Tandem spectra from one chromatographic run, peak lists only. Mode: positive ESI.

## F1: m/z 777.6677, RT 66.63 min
184.0730	999
185.0766	206
386.2769	104
186.0773	103
385.2728	68
653.6035	64
198.0887	59

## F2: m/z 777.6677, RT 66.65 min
654.7413	999
392.3400	168
393.3317	147
386.3306	69
759.7334	56
653.7347	56
385.3244	54
184.0377	48

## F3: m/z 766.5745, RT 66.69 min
184.0330	999
625.6810	817
707.7529	191
526.4835	107
723.7639	47
706.6688	44
748.6067	32
480.5629	31

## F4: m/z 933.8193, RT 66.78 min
184.0729	999
635.3777	247
895.7418	159
455.2194	126
913.1418	123
484.0121	122
134.0895	119
118.0801	119
126.9817	118
566.6599	117
818.7662	116
656.2560	115
730.5480	115
108.9426	113
903.5885	112
111.1089	105
113.9537	104
579.8912	104

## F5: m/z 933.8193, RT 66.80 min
873.8869	999
916.9830	687
899.9678	622
816.9861	599
898.9493	519
635.6598	463
915.3608	432
916.1376	424
677.7978	391
632.7505	385
898.1874	373
901.9465	350
874.9656	341
648.8630	329
897.2673	301
896.0244	275
578.6100	263
577.8079	262

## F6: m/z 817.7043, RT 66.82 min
184.0438	999
799.8350	261
185.0428	196
186.0167	84

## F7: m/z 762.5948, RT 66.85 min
184.0638	999
575.6453	385
489.5270	359
745.7398	253
465.5164	181
185.0534	151
491.5151	78
573.6337	63
549.6633	54
727.7164	53
601.6272	50
547.5998	43
463.5160	42
186.0224	41
521.6080	31

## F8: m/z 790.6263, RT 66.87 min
184.0201	999
649.6879	219
747.5484	147
185.0200	120
772.8539	84
773.8179	81
605.6750	78
731.6742	44
492.5569	36
491.5918	34
186.0752	34
730.5726	33

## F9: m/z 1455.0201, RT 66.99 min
852.7831	999
857.8365	719
601.7063	677
878.7694	651
603.6803	637
1438.5400	609
853.6586	556
879.7673	426
873.6666	382
855.8525	366
837.7533	335
876.7039	301
602.6967	284
577.6814	274
895.7250	207
846.1083	197
877.8516	189
1437.3287	175

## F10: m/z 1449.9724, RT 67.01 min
875.6251	999
851.5306	808
577.6178	437
601.6426	383
874.8293	94
1434.3137	65
852.3129	56
857.8062	55
849.6605	42
599.6702	39
603.8015	38
876.8997	33
857.1864	31

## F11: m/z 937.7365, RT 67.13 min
639.3830	999
818.5374	348
800.5282	280
877.6107	243
104.1067	188
859.6023	175
860.5488	165
580.3100	148
676.5354	130
456.3163	106
263.9964	86
305.9995	65
937.7449	61
184.0731	59
262.2528	56
614.6208	50
637.3670	44
264.2676	39

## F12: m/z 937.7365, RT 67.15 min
877.7587	999
639.5264	969
919.8022	304
878.7346	134
895.6750	76
861.9377	71
638.5800	46
859.6976	44
818.7647	38
920.8859	35
876.8032	35

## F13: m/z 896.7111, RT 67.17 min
879.6551	999
613.6088	230
615.6552	216
838.7665	154
837.7145	144
545.5743	124
625.6686	114
836.4968	112
641.6817	111
797.8334	107
525.4483	106
639.5146	104
409.4352	101
614.5412	101
711.7061	89
321.1226	89
661.6704	85
729.6740	84

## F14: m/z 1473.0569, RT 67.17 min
274.9689	999
599.5020	529
600.5063	475
256.9583	92
109.1012	68
263.2374	64
176.9926	51
95.0845	43
1261.5643	42
311.3275	39
218.0996	37
733.7427	37
428.4425	37
678.7948	36
113.9498	36
673.1100	35
1299.7699	35
658.3372	34

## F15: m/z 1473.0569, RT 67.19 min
874.6073	999
873.6019	921
599.6115	375
600.6095	369
856.6755	53
855.6195	39

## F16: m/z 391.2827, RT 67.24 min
148.9720	999
279.1414	960
113.0396	269
167.0057	249
261.0680	126

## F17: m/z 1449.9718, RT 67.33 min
873.7491	999
855.6471	477
849.7560	403
874.6665	395
875.7415	369
1433.5090	171
578.6708	166
601.7244	165
1353.2778	126
575.8229	116
577.7764	93
1393.2263	81
599.7227	80
1431.9500	80
876.8170	77
850.7137	76
821.5604	75
574.6331	73

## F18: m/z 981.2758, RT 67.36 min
149.0447	999
221.0840	901
281.0509	688
355.0695	676
359.0286	652
341.0167	609
299.0615	607
225.0426	602
285.0089	331
282.0507	326
415.0376	320
343.0151	301
357.0682	290
360.0285	281
239.0948	280
356.0708	270
300.0624	249
361.0254	244

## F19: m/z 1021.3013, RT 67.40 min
330.9609	999
390.0345	239
329.9597	144
328.9578	77
820.5836	67
184.0734	48
264.2687	47
389.0335	45
388.0313	40
304.9458	37
192.8034	34

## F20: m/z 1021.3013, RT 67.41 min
962.7587	999
963.7111	557
390.0850	450
1004.0525	212
330.9648	129
838.8836	74
660.7883	71
839.7675	69
389.1057	60
1005.0858	44
388.1458	42
329.9999	39
820.6804	38
932.7242	32
614.7773	32

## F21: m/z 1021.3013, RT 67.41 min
330.9604	999
390.0340	925
329.9596	473
389.0336	449
820.5842	279
328.9581	219
388.0305	203
184.0729	161
838.6002	97
819.5837	94
962.5847	90
808.5806	86
264.2685	81
918.5526	58
250.2518	57
408.0421	55
659.5544	48
807.5958	45

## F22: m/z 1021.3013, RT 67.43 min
962.7859	999
961.7216	479
390.0912	312
1002.9858	219
659.8506	152
1004.1448	134
838.8547	129
389.1755	123
331.0807	111
613.7122	84
660.7684	78
658.8231	78
388.2715	66
837.9620	63
329.0978	40
330.1348	32
656.8795	30

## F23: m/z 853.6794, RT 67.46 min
794.7142	999
712.7399	354
793.7485	192
184.0844	125
835.8049	81
836.9639	74
810.8530	72
670.8114	54
579.3908	52
845.2662	52
795.8038	43
711.8221	40
597.7112	37
552.6307	32
595.6054	30

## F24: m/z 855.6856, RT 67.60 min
184.0731	999
185.0765	124
125.0001	49
256.9593	47
162.9555	46
146.9804	42
796.5699	33
456.9074	31

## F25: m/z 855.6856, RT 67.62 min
796.8566	999
837.9704	741
714.8256	492
838.8466	355
795.8365	243
692.8712	221
797.7780	153
599.7819	139
836.9872	122
582.8619	117
672.7608	115
184.0548	110
824.1902	93
534.6294	78
847.4398	77
784.9308	77
600.6524	74
846.6411	70

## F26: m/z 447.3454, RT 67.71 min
289.1005	999
141.0507	906
307.1918	381
85.0534	279
99.1388	179
148.9550	66
429.4179	58
405.4644	40

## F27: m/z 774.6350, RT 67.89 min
183.9977	999
731.6019	280
390.2982	170
633.6564	115
385.3179	64
756.7670	63
185.0223	59

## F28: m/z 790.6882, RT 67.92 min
184.0731	999
575.5033	185
493.4247	152
517.4246	148
185.0767	98
491.4091	93
95.0852	62
649.5171	50
109.1010	47
519.4400	44
545.4563	42
163.1481	42
121.1011	38
135.1168	37
186.0776	37
495.4413	35
263.2368	32
313.2735	30

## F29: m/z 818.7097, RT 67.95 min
183.9854	999
801.8141	650
800.8694	260
185.0044	245
521.5245	205
520.5358	198
546.5703	147
547.5385	143
185.9791	133
759.6755	123
575.5750	121
601.5768	116
519.5284	103
574.6066	87
783.7544	77
600.6240	63
603.6329	53
573.5621	52

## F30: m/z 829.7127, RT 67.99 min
184.0285	999
811.8638	309
812.8278	150
563.5525	135
299.1452	120
770.6722	107
574.6301	71
600.6479	64
688.9048	38
573.6442	32
599.7399	31

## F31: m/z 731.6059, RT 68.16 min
183.9908	999
713.7409	178
392.3276	102
393.3347	82
633.6863	30

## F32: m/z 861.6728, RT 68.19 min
197.0482	999
677.7489	985
829.8271	764
665.7687	376
779.7977	351
329.2270	320
737.7840	261
830.8672	240
643.6614	221
669.6704	213
765.6932	209
275.1641	206
844.0143	205
711.7496	204
303.2417	199
533.5303	188
802.9091	177
805.8546	174

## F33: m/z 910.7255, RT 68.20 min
850.6317	999
651.6699	864
893.8942	626
623.7025	496
565.5694	338
893.0222	333
878.9714	269
851.7369	223
626.4886	204
861.9728	201
627.6004	166
504.3435	165
847.7558	135
502.4700	124
861.3210	118
892.1963	115
625.6019	111
628.4888	108

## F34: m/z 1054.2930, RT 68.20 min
355.0698	999
221.0841	943
149.0447	836
281.0508	799
299.0612	782
225.0428	658
356.0699	536
341.0172	517
359.0284	510
239.0951	415
285.0095	396
415.0362	297
342.0179	281
360.0288	269
282.0512	262
300.0624	249
416.0370	229
222.0847	195

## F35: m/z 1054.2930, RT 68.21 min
355.0694	999
221.0841	770
281.0509	678
299.0612	617
149.0447	562
359.0283	503
341.0173	470
225.0425	458
285.0093	337
415.0368	312
239.0948	303
344.9760	155
400.9840	142
147.0655	113
266.9986	110
429.0872	107
167.0550	96
207.0319	85

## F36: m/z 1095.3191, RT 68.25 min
1078.4741	999
1036.1738	919
1037.0988	875
814.6102	647
498.5144	542
470.5100	540
1031.9814	527
896.4058	462
494.5198	460
737.7309	430
1079.5135	429
1080.2865	382
1037.9878	371
764.4676	350
486.4290	348
1077.7869	331
706.8973	329
809.9100	325

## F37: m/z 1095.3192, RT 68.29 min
1078.1597	999
1077.2305	622
484.4553	290
512.5618	233
1060.1185	231
485.4869	176
1034.2227	168
991.9604	160
1062.8085	143
981.1495	141
1059.1387	137
482.5317	132
1010.5740	131
735.1929	129
513.4505	120
1038.1442	116
1035.9895	116
1035.1969	115

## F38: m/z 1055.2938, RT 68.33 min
355.1215	999
356.2038	777
357.1376	649
430.2545	439
1021.7647	384
429.2856	367
358.1885	338
281.0736	302
504.2195	294
431.2367	293
1040.2947	261
505.1782	260
506.2623	257
283.0481	254
1039.3505	248
282.0763	234
342.1490	185
267.0582	169

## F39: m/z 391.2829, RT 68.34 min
148.9977	999
279.1980	900
113.0906	236
167.0081	216
261.0327	127

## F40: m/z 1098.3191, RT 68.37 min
1080.1653	999
1081.2023	485
1038.0326	389
1039.0593	361
1010.2114	295
498.5325	213
978.7869	206
898.0624	202
1034.1792	202
486.5682	200
1063.2755	196
734.7604	184
471.5589	178
470.4288	177
930.8820	172
480.5306	169
883.0587	169
1036.8888	164

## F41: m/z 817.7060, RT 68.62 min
184.0108	999
550.5699	530
800.8011	287
799.8216	277
549.5734	261
496.5306	226
184.9956	209
495.4922	168
185.9834	73
544.5430	63
578.5920	56
546.5044	47
576.5900	40
758.6345	40
782.7644	38
628.7006	33
543.5181	32
287.2889	31

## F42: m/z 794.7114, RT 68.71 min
522.5594	999
521.5756	920
520.5427	847
548.5801	820
496.5469	738
549.5905	693
523.5560	629
495.5510	550
184.0157	528
497.5583	460
576.6396	458
550.5994	398
653.6933	383
577.6445	374
735.6566	362
777.8240	328
519.5700	322
494.5526	320

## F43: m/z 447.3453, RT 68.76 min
289.1202	999
141.0557	779
307.1829	368
85.0476	244
99.0492	189
148.9432	67

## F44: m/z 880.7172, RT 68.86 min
535.6161	999
863.9037	441
625.6939	130
311.2875	96
609.6701	96
621.7505	80
575.6650	74
623.7100	65
607.7383	61
820.6978	50
293.2515	48
197.0582	37
862.9713	37
549.7233	32

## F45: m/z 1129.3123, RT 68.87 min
221.0842	999
149.0447	856
355.0696	852
225.0427	728
281.0511	693
341.0173	631
299.0615	620
359.0285	591
285.0096	406
239.0948	382
356.0701	353
357.0671	287
342.0184	238
360.0288	224
282.0514	206
361.0258	204
222.0848	203
415.0368	189

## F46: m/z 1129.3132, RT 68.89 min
221.0840	999
355.0693	882
149.0446	805
225.0425	750
281.0509	706
359.0284	668
299.0610	656
341.0175	583
285.0096	428
356.0701	395
239.0947	377
342.0179	286
360.0287	283
415.0364	248
282.0510	210
300.0615	207
400.9841	193
266.9989	182

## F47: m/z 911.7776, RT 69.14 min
895.9073	999
852.6526	584
895.0078	426
894.3362	196
853.7391	183
631.7025	148
583.6764	145
504.4287	136
502.4894	116
669.7337	116
628.4324	110
632.6743	108
865.7563	102
655.5820	99
613.7103	98
854.8101	89
614.6792	86
627.7760	82

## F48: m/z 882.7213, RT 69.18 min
865.9067	999
561.6259	376
549.6461	104
847.8962	84
601.2433	83
623.7090	74
822.7548	67
197.1535	66
611.7085	65
609.6459	64
535.7218	51
587.7045	48
599.7916	47
597.7161	46
198.1756	35
589.7646	34
864.1948	31
585.6682	31

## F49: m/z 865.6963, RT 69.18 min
865.6971	999
197.0805	592
198.0839	197
199.0860	33
109.1008	27
95.0851	20

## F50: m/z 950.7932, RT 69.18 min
621.4811	999
645.4850	902
693.4866	886
694.4871	883
646.4871	591
623.4961	545
622.5002	476
313.2727	346
694.6493	265
758.4216	258
114.1490	254
837.8239	252
546.7004	239
457.0487	235
453.9330	221
140.8967	220
115.1508	219
469.3706	215

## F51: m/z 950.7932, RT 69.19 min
645.6529	999
621.6253	905
693.6233	755
694.6650	749
646.7006	670
622.6424	591
671.6994	180
933.9828	162
647.7069	157
623.6313	156
695.6122	154
933.0358	124
599.6667	94
890.8071	74
600.6824	67
624.5532	60
627.7297	58
351.3166	57

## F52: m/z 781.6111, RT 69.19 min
197.0544	999
749.7596	238
763.8137	178
585.7477	156
571.6418	147
509.5821	136
529.6758	130
699.7137	120
597.7965	103
237.0963	99
685.6913	98
510.6897	97
671.7957	92
535.5433	90
721.7017	83
657.7771	74
583.7759	71
507.6031	70

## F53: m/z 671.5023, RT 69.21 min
197.0459	999
639.6212	322
653.6396	229
475.5104	167
487.5305	119
575.5908	87
461.5490	84
237.0987	78
419.4098	72
385.3340	63
547.5956	60
643.6282	55
589.6483	54
561.5142	52
509.4438	45
229.2161	42
615.6467	41
283.3084	41

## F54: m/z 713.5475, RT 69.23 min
197.0474	999
681.6605	241
695.6777	236
517.5823	173
631.5860	165
503.5405	127
529.6833	111
237.1273	94
617.6703	86
603.5792	80
509.4916	76
563.5931	61
535.5648	54
643.6268	53
507.5047	50
549.6294	49
203.1117	48
589.6827	47

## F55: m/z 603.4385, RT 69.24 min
197.0206	999
571.4967	275
585.4878	233
419.4007	115
407.4146	101
507.5289	93
237.0728	89
393.3838	88
351.3730	78
283.2015	64
575.5323	62
521.4091	52
533.4742	49
229.1331	44
215.0985	41
547.4591	41
257.1708	41
169.0693	39

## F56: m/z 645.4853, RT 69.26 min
197.0348	999
613.5574	283
627.6459	212
449.5076	127
563.5121	121
435.4447	115
461.5140	101
535.4814	92
549.4783	85
237.1026	66
393.4449	56
495.4133	53
481.4542	53
467.4642	52
509.4636	52
521.4651	48
271.2708	45
447.5013	43

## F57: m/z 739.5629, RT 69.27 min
197.0635	999
707.7149	476
721.7258	254
543.7311	238
555.6124	175
529.6274	143
487.5836	129
237.1358	109
657.6490	108
643.7236	103
615.6325	89
711.8282	77
379.3800	75
669.6866	67
629.6231	65
229.2117	62
541.6392	62
575.6436	61

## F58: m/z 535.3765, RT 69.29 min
197.0824	999
503.4897	281
517.5139	268
237.1844	106
351.3820	86
283.2407	79
439.3588	65
507.6115	57
479.5076	50
485.5102	46
217.1824	45
453.3831	43
215.2433	40
331.2908	39
151.1218	39
263.2551	38
257.2225	38
297.3166	38

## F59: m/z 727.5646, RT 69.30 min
197.0168	999
695.6749	382
709.6723	347
645.6401	155
517.5782	152
543.6735	149
531.6570	147
696.6382	99
617.5966	96
577.5047	95
237.1804	90
631.6623	83
603.5368	82
475.5020	77
461.5584	64
529.6048	60
535.5313	59
671.6559	56

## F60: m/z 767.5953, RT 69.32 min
184.0730	999
197.0806	530
767.5958	188
185.0767	109
124.9996	69

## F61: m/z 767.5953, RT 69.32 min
183.9936	999
197.0149	691
626.6432	666
749.7930	195
735.6823	157
571.6240	135
184.9813	133
625.8329	123
557.5378	122
685.6542	120
583.6243	118
515.5234	95
671.6721	79
527.4366	78
617.5834	74
707.7100	69
643.6696	66
711.6876	60

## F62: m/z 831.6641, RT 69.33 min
799.7382	999
813.8147	370
803.7745	282
184.0134	249
749.6956	173
707.7394	137
775.7390	124
639.5882	116
681.7172	110
185.0330	95
341.1963	87
735.7184	86
690.8244	83
781.8485	82
721.7404	81
695.7132	81
771.8248	79
313.2313	78

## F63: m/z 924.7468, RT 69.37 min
907.9630	999
577.6844	747
578.6547	699
907.0151	492
576.6477	376
579.6570	287
669.6566	245
626.6783	243
597.7378	234
645.6450	198
627.6938	183
625.6965	163
650.6799	149
575.6750	114
729.7319	101
600.6718	100
649.6486	91
651.6603	84

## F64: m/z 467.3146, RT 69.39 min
197.0519	999
435.4035	314
449.4099	309
237.1377	150
257.2495	141
215.1440	113
283.3236	109
271.2390	64
439.3661	58
371.3486	48
417.4097	47
357.3523	47
203.1522	42
211.0895	41
217.1562	40
303.2891	38
277.2252	36
189.2350	34

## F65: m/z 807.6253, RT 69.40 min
535.5760	999
536.5916	884
550.5972	793
578.6409	775
577.6586	699
549.6258	642
533.5396	604
537.6265	570
534.5518	564
184.0002	547
509.5789	483
548.5968	475
547.5930	449
747.6563	444
538.5890	436
510.6187	342
748.6607	286
562.5860	279

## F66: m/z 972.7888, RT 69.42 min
955.9031	999
599.6280	421
675.6523	333
651.6485	276
627.6611	192
626.6749	173
625.6480	155
649.6862	102
650.7249	96
673.6428	71
623.6511	70
937.8758	67
339.3469	61
601.6169	52
337.4102	52
677.7064	43
624.7226	37

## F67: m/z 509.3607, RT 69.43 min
197.0692	999
491.5114	425
477.5510	293
299.3116	123
203.1775	79
449.4294	76
237.1879	74
427.4273	74
211.1497	69
453.4409	56
490.8756	56
481.5197	54
451.1871	53
189.0113	48
492.5798	45
331.2129	45
245.2877	41
173.1942	41

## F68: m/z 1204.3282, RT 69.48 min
429.1642	999
355.1060	806
430.1523	548
281.0408	493
341.1428	409
431.1469	382
503.2421	366
356.1241	314
505.2567	273
357.1528	213
504.2614	193
325.1352	159
282.1632	156
283.1374	146
299.1209	145
359.1579	145
1187.4707	131
326.9994	123

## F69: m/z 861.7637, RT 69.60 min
844.8978	999
563.6515	198
564.6664	197
562.6407	152
843.8431	148
602.7164	127
601.6270	119
565.6931	118
566.6830	110
575.6481	94
587.7455	90
826.8322	85
588.7156	81
549.5491	70
603.7031	66
561.6215	64
577.6443	61
576.6588	58

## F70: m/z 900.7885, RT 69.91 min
883.9412	999
883.0205	718
602.7230	585
601.7346	443
600.7383	411
603.6952	347
599.7296	157
865.9788	66
604.7008	40
864.9971	38

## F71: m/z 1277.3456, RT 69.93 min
149.0446	999
299.0615	846
281.0510	835
225.0424	800
221.0841	743
285.0097	590
341.0183	384
359.0283	348
239.0948	318
344.9758	250
282.0508	229
207.0322	219
400.9827	205
266.9983	204
300.0627	192
355.0696	173
167.0554	169
324.9855	164

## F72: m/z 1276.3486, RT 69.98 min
299.0613	999
221.0842	927
149.0447	852
225.0425	834
281.0507	818
355.0696	813
359.0286	737
341.0173	503
285.0097	483
239.0946	361
415.0367	339
344.9761	237
400.9848	231
266.9988	190
207.0311	177
167.0549	152
418.9915	131
429.0828	130

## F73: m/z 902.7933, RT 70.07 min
645.6375	999
885.9225	629
646.6223	600
573.6370	410
574.7038	197
603.6822	186
604.7390	164
623.6432	160
602.6337	145
351.2931	144
605.7022	107
601.6591	87
621.7339	65
551.6407	64
884.9468	60
867.9417	57
624.6616	44
352.2945	36

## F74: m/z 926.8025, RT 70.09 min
908.9796	999
909.8867	544
579.6724	283
628.6733	239
580.6559	221
578.6968	197
626.6675	160
627.6904	144
602.6625	102
599.6636	95
600.6666	93
625.6902	90
629.6661	89
601.6691	84
577.7011	81
890.8878	63
671.6630	59
652.6824	50

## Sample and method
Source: Papio anubis
Mass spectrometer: LTQ Orbitrap Velos (Thermo Scientific)
Sample: material: fetal cardiac tissue
Study: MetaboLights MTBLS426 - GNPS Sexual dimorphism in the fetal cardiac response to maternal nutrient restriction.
